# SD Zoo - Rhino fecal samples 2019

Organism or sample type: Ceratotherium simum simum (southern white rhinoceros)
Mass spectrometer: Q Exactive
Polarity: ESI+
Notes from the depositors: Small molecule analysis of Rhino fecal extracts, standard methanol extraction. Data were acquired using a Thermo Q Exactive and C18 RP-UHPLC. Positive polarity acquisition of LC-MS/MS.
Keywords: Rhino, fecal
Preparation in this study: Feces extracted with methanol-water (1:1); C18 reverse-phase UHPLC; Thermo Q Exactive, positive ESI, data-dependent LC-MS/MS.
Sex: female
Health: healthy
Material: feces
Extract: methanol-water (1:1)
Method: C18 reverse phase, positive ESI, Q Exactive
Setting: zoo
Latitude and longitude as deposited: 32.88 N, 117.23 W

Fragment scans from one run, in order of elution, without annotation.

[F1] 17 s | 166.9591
'74.0240': 4
'138.9642': 7
'156.9749': 100
'157.9756': 6

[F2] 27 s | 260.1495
'70.0656': 12
'84.0810': 73
'86.0603': 11
'86.0966': 100
'100.0756': 10
'101.0598': 20
'112.0754': 12
'114.0551': 35
'128.0709': 14
'129.1019': 18
'130.0501': 10
'130.0863': 40
'144.1019': 49
'147.0763': 12
'147.1129': 22
'156.9752': 14
'242.1392': 15
'260.1515': 56

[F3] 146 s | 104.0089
'60.9871': 14
'78.9973': 22
'84.9601': 4
'97.0078': 100
'99.0035': 7

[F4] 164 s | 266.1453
'71.0802': 10
'212.0360': 15
'266.1445': 100

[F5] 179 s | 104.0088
'60.9870': 11
'78.9974': 23
'84.9597': 4
'97.0078': 100
'99.0034': 9

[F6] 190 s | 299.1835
'207.0805': 5
'211.0761': 10
'225.0910': 29
'253.0863': 100
'254.0896': 12
'257.0813': 50
'258.0854': 5
'271.0971': 9
'281.0814': 9
'299.1824': 9

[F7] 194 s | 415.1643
'227.0594': 31
'245.0700': 100
'246.0734': 6
'263.0806': 46
'415.1643': 25

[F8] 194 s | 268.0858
'107.0493': 8
'171.0329': 6
'189.0440': 5
'209.0491': 7
'227.0595': 44
'245.0701': 100
'246.0739': 4
'263.0806': 32

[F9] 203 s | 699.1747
'230.1802': 4
'249.0433': 11
'275.9356': 4
'325.0761': 42
'326.0779': 8
'343.0869': 38
'369.0652': 100
'370.0681': 10
'387.0756': 84
'388.0791': 13

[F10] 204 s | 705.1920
'121.0478': 6
'295.0984': 7
'308.2805': 5
'331.0925': 11
'375.0349': 10
'375.0817': 100
'376.0849': 7
'536.7671': 5
'553.6184': 5

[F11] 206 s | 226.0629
'56.9653': 16
'90.9767': 10
'107.0493': 6
'125.0254': 6
'134.0310': 14
'157.0414': 6
'162.0344': 6
'163.0416': 5
'171.0389': 53
'172.0467': 20
'176.0312': 18
'180.0443': 34
'181.0517': 5
'185.0363': 86
'189.0496': 8
'194.0416': 100
'203.0470': 16

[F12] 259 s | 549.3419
'50.0439': 5
'56.9726': 5
'120.8573': 7
'174.1982': 6
'298.7674': 6
'299.1744': 32
'300.1837': 100
'301.1873': 7
'312.8600': 7
'424.2618': 8
'549.3430': 18
